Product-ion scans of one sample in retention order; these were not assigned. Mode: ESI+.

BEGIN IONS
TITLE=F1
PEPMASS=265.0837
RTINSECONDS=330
103.0739 6
137.1329 8
141.0218 10
159.0379 6
160.0323 7
160.0733 8
166.9978 8
176.0131 12
177.0586 5
180.0667 6
182.0554 8
183.0585 10
189.0472 7
196.0553 8
211.0776 8
218.0461 4
218.0738 9
223.0902 7
224.0154 3
234.0416 9
235.0393 3
248.0420 9
248.0945 7
250.2022 9
259.0533 5
263.1980 11
265.0874 100
END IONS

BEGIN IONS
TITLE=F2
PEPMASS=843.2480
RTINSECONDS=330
199.9893 2
208.1063 2
259.1000 3
303.0966 2
350.1365 2
411.0515 2
411.1035 18
412.1179 4
425.0814 9
426.0929 9
440.1134 9
441.1105 3
452.1236 2
455.1316 100
455.4192 2
456.1349 18
457.1340 6
461.2680 2
473.1394 3
527.1248 2
658.2657 2
753.2709 2
794.3627 2
END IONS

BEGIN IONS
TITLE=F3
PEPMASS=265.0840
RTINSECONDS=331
83.0864 9
129.0533 5
141.0290 10
157.1069 8
159.0346 6
161.0959 6
162.0090 9
177.0525 21
182.0492 8
193.0468 7
195.0509 10
200.0726 7
201.0631 12
205.0606 9
214.0516 8
217.1471 7
218.0728 6
219.0691 9
219.1745 8
227.0088 9
229.0872 9
231.0784 7
242.0656 9
243.0626 8
245.0562 7
259.0455 5
263.2110 7
265.0869 100
END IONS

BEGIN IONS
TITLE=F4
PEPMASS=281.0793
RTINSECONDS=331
81.0664 5
91.0569 5
132.0467 5
147.1185 5
149.1291 5
166.0340 4
167.0391 5
178.0932 6
186.9397 3
188.0671 5
204.0521 5
205.0964 5
211.1061 3
217.0542 3
221.0516 5
221.1139 4
225.0557 5
243.0282 4
245.2252 4
251.1120 3
259.0357 4
259.1151 6
260.1506 7
261.0711 3
263.0934 4
264.0294 5
279.2110 7
281.0788 100
END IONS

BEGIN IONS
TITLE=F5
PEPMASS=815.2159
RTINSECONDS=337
365.0629 18
366.0669 3
380.0866 8
381.0908 2
395.1110 100
396.1148 24
397.1133 4
411.0676 4
441.1160 42
442.1187 10
443.1219 2
END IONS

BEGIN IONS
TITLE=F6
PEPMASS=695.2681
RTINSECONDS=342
321.2079 3
323.1469 100
324.1505 20
325.1499 5
365.0629 19
366.0680 7
380.0901 9
381.0852 2
395.1099 78
396.1145 23
397.1203 6
437.1949 4
441.1118 8
442.1223 3
END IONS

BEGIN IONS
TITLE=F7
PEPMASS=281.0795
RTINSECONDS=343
83.0877 7
95.0895 7
101.0461 7
105.0684 7
109.0995 5
123.1209 9
131.0488 6
135.0059 5
135.0827 13
164.1443 6
171.0306 5
177.1197 7
183.0004 7
198.9721 5
201.1649 6
220.1854 5
221.0268 6
229.1202 5
238.2810 9
240.1068 7
243.2100 5
248.1095 7
258.0790 8
259.0880 7
268.1273 7
272.0788 11
278.1566 6
281.0811 100
END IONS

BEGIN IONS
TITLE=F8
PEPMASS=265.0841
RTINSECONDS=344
81.0652 10
96.0918 14
114.0607 12
121.0978 10
134.0597 10
135.0074 11
141.0240 6
159.0310 19
161.1313 9
177.0545 7
181.9582 10
194.0703 10
195.0576 13
202.0499 11
209.9508 11
210.0672 4
213.0554 15
245.1159 13
247.1684 10
249.0817 11
258.0140 10
265.0806 100
END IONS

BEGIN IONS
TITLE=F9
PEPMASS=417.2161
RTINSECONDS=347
118.0854 1
238.1023 1
290.1295 2
300.0668 1
303.0487 1
313.0308 1
313.1507 1
328.0567 3
331.0425 2
343.0790 1
346.0681 2
346.6751 3
347.1763 3
360.6848 1
361.0911 3
362.0896 1
374.0584 1
386.1081 1
388.7055 1
389.0880 15
390.0873 2
403.2177 2
403.7193 2
404.1096 4
408.2096 1
408.7227 1
411.2172 1
417.2158 100
END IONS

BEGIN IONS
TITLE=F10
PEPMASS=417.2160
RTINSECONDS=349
219.0685 2
229.0846 1
271.1087 1
290.1345 3
300.0632 2
328.0575 3
331.0432 2
343.0832 1
346.0685 2
346.6795 6
347.1790 3
347.6783 2
351.6612 1
354.2017 1
360.6680 1
361.0916 5
362.0987 1
371.0776 1
374.7077 3
386.0975 2
389.0876 21
390.0883 4
394.7179 2
395.2093 2
403.2171 4
403.7211 3
404.1117 6
417.2163 100
END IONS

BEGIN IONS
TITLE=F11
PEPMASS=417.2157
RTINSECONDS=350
127.0407 2
165.0520 4
185.1088 2
231.0682 2
238.1014 2
287.1300 2
328.0591 2
331.0443 4
332.1442 2
332.6664 2
343.0829 3
346.0666 7
346.6800 3
352.1683 2
361.0924 11
371.0769 2
380.2020 2
387.1013 2
388.7098 3
389.0873 37
389.2059 2
390.0913 8
403.2184 9
403.7254 2
404.1090 5
405.1100 3
408.2044 2
417.2156 100
END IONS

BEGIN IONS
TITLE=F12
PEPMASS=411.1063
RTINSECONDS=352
95.0841 7
105.0737 5
157.0179 4
163.0373 4
163.0861 4
170.0405 4
185.1139 11
187.0421 7
202.0597 4
230.0953 4
265.1523 4
282.0707 4
296.0791 4
303.0554 10
303.0859 5
309.0967 6
315.1213 4
331.0480 4
347.0542 4
367.1821 4
380.0869 5
384.1035 4
387.1131 5
395.2251 4
396.0685 5
401.3109 7
409.1546 6
411.1076 100
END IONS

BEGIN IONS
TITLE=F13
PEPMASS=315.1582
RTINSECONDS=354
93.0724 8
97.1001 3
128.0020 4
130.9987 4
136.0127 3
150.9507 3
157.1231 3
160.0480 3
161.0781 3
163.0778 5
167.1062 10
181.0935 4
181.1214 5
185.0594 3
199.0974 3
216.0377 4
241.1439 10
245.0711 3
245.1123 3
255.1223 18
259.0938 4
264.9860 3
268.1666 3
269.1447 3
272.0893 5
283.1032 3
313.1457 11
315.1575 100
END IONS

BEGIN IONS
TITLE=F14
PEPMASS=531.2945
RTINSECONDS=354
149.0592 5
187.0392 6
192.1125 6
193.0907 6
198.0789 5
217.0660 6
243.0759 5
244.1725 5
259.0959 17
265.1511 5
268.9801 5
295.1516 5
366.9752 5
367.2475 33
368.2433 5
372.1797 9
373.0922 5
385.1004 5
394.1950 5
405.1042 5
467.2661 6
475.7213 5
479.0855 6
485.1317 5
495.1074 6
507.0799 9
528.2984 6
531.2936 100
END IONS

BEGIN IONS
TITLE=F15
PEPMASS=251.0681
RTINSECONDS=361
108.0855 52
111.0104 58
115.0254 100
119.0802 27
135.0007 46
149.0586 73
151.0760 71
158.0768 58
165.0806 62
165.1292 56
166.0877 79
172.0583 73
193.0839 60
194.0924 44
195.0605 92
203.1100 60
208.1078 44
209.0447 62
209.1913 62
230.0849 79
234.1299 75
END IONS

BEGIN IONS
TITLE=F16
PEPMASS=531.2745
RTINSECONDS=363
116.0708 3
119.0856 100
120.0895 9
133.0647 15
263.1296 11
397.1999 4
411.1820 3
531.2729 14
END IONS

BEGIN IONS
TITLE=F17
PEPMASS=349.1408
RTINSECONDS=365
77.0087 3
111.0821 3
129.0716 3
155.1434 4
162.1322 2
177.0394 3
179.0256 2
188.0562 3
195.0584 3
196.9448 2
204.1908 4
213.1674 4
213.9980 3
229.0847 3
253.0195 3
273.1465 3
276.2070 3
301.8404 3
307.0570 4
311.0685 2
322.1801 3
325.1021 5
333.2378 4
339.1298 4
340.9907 3
343.0313 4
347.0864 4
349.1432 100
END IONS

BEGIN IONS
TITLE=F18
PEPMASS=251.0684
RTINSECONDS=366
91.0537 4
97.1020 3
107.0669 2
111.0780 4
117.0753 2
139.0824 4
141.0478 1
141.0858 1
141.1469 1
150.9294 2
150.9614 3
162.0670 3
163.0460 2
175.0386 3
177.0521 5
177.0887 3
185.1185 2
189.0190 2
195.0662 2
217.0461 3
231.0920 4
233.1483 4
239.0928 4
243.0985 2
244.1167 3
249.1817 2
251.0701 100
END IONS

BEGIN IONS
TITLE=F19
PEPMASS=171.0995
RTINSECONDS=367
90.9755 9
114.0452 9
124.0342 10
127.0547 5
132.0052 16
141.0360 11
145.0205 7
150.0137 9
152.1154 6
156.0382 8
159.0683 5
168.0465 10
171.1005 100
END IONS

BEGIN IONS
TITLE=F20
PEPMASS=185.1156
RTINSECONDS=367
84.9403 10
84.9584 6
85.0256 4
121.0641 7
127.0560 5
127.9776 5
129.0676 3
130.0169 7
135.0220 8
138.0251 6
143.0241 8
143.0641 6
144.8983 3
145.0629 7
151.0749 6
152.0282 10
157.0633 5
157.1404 6
159.0409 4
161.0364 11
169.0647 8
170.0399 15
174.8086 4
179.0348 6
179.0489 7
185.1146 100
END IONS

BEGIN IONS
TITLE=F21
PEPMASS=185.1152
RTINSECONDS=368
84.9585 7
114.9589 8
124.0795 6
128.0631 10
131.0514 17
132.9628 7
142.0487 12
143.0261 9
146.9602 7
152.0309 9
153.0248 10
157.1436 5
159.0425 6
160.9966 9
161.0367 14
161.9694 5
162.0115 8
162.0598 12
164.0408 11
170.0424 28
176.0814 8
179.0456 21
180.0236 7
180.2190 4
182.0561 12
185.1156 100
END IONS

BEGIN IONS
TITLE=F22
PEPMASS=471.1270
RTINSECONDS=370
130.9998 4
131.0477 3
156.0349 5
158.9992 3
165.0535 10
166.0582 3
187.0391 3
201.0093 3
228.0581 4
229.0860 11
237.0651 8
239.0516 3
241.0698 4
243.0997 6
245.0730 2
245.1181 5
246.1181 3
277.1396 9
293.0510 3
304.2622 5
306.0704 2
317.1785 3
358.1653 65
358.6677 12
359.1747 4
359.6659 3
367.1604 2
471.1265 100
END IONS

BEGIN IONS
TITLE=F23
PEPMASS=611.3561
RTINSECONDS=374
159.1015 16
240.0513 17
261.2214 14
266.0738 16
276.0844 15
290.0831 19
293.0510 14
308.1591 14
317.1732 100
318.1763 46
325.1730 15
335.2631 37
349.1391 57
350.1434 29
352.0836 14
359.0911 15
379.1239 19
381.1125 45
388.1219 14
411.1117 21
431.1730 13
447.7386 20
463.0290 14
465.2120 14
477.9867 15
493.1662 24
559.2587 13
609.2665 18
END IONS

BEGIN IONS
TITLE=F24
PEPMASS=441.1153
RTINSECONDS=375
123.0452 56
175.1127 46
181.0822 100
187.0536 45
189.0498 49
194.0730 45
197.0809 62
201.1039 44
212.1010 49
230.0732 49
230.1317 51
239.1150 46
255.1138 45
259.0896 47
261.0870 55
263.1378 47
263.1835 51
311.1348 58
317.0857 45
327.0939 49
333.1854 55
335.1313 50
358.1298 47
358.1776 56
362.0975 50
362.1608 47
439.2185 68
439.2496 78
END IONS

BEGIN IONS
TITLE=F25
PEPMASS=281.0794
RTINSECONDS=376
93.0711 7
96.0906 4
135.1183 9
146.0399 4
147.1191 11
151.0623 10
181.1049 10
191.1445 9
191.9715 9
195.0099 6
201.0369 5
221.1176 15
223.0950 12
227.0988 9
252.1258 8
258.0903 12
265.0802 6
273.0500 6
281.0808 100
END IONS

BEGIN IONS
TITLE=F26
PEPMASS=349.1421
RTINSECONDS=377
82.0730 4
89.0612 3
105.0511 4
149.0117 3
149.1293 3
154.1086 3
181.0468 3
185.0960 4
193.0656 3
199.1665 11
229.0806 3
237.1530 3
245.0876 7
255.2039 3
257.0872 3
277.0760 3
280.0842 4
293.2137 3
302.9434 3
303.0523 3
307.0159 3
308.0756 4
314.0579 3
326.0475 3
328.1073 4
333.0335 3
343.0516 3
349.1444 100
END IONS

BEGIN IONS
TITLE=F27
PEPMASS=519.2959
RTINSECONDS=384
95.0868 13
99.0438 9
121.1025 10
135.1178 6
145.0293 25
149.0602 7
149.1340 13
163.1518 6
177.0542 100
178.0589 12
179.0570 6
184.0724 39
195.0650 44
197.1141 5
205.0493 10
215.1779 17
217.0486 6
233.1907 14
243.1015 11
244.0660 10
259.0973 46
265.0861 30
281.0755 13
325.1841 7
325.2382 64
326.2465 7
345.2422 8
377.1638 6
END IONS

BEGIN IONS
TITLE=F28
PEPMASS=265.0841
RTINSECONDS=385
111.0423 19
123.0797 11
123.9855 15
125.0228 9
133.0640 11
134.0651 12
135.0175 10
141.1621 11
175.0409 21
177.0907 10
182.9064 10
189.0605 12
211.1311 14
213.0471 13
214.0530 9
218.0347 6
218.0780 11
222.1163 14
222.1884 7
229.0939 8
233.0260 9
233.1009 12
239.2620 13
241.0685 12
246.0431 20
247.2225 14
265.0818 100
END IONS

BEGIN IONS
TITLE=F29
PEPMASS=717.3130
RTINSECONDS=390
468.1471 6
469.1516 10
470.1414 8
482.1583 7
483.1651 13
484.1664 20
485.1925 6
487.1534 6
497.1819 46
498.1900 23
500.1836 9
503.2466 6
511.1944 5
530.2106 5
544.1608 5
552.2070 5
595.7549 5
599.2531 8
647.2690 8
671.2585 8
672.2795 23
673.2689 11
674.2480 5
674.2809 5
692.1829 6
699.2979 16
700.3048 7
717.3091 100
END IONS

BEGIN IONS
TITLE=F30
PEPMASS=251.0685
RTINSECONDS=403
80.9963 14
83.0858 10
85.0636 4
113.0605 8
113.0972 10
123.1180 11
131.0861 12
147.1087 17
157.0135 15
158.2050 7
159.1278 13
175.0392 12
189.1251 12
195.1397 12
212.9438 15
218.1347 10
235.1782 17
249.1816 12
251.0672 100
END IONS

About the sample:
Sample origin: Citrus sinensis
Mass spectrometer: maXis 4G
Preparation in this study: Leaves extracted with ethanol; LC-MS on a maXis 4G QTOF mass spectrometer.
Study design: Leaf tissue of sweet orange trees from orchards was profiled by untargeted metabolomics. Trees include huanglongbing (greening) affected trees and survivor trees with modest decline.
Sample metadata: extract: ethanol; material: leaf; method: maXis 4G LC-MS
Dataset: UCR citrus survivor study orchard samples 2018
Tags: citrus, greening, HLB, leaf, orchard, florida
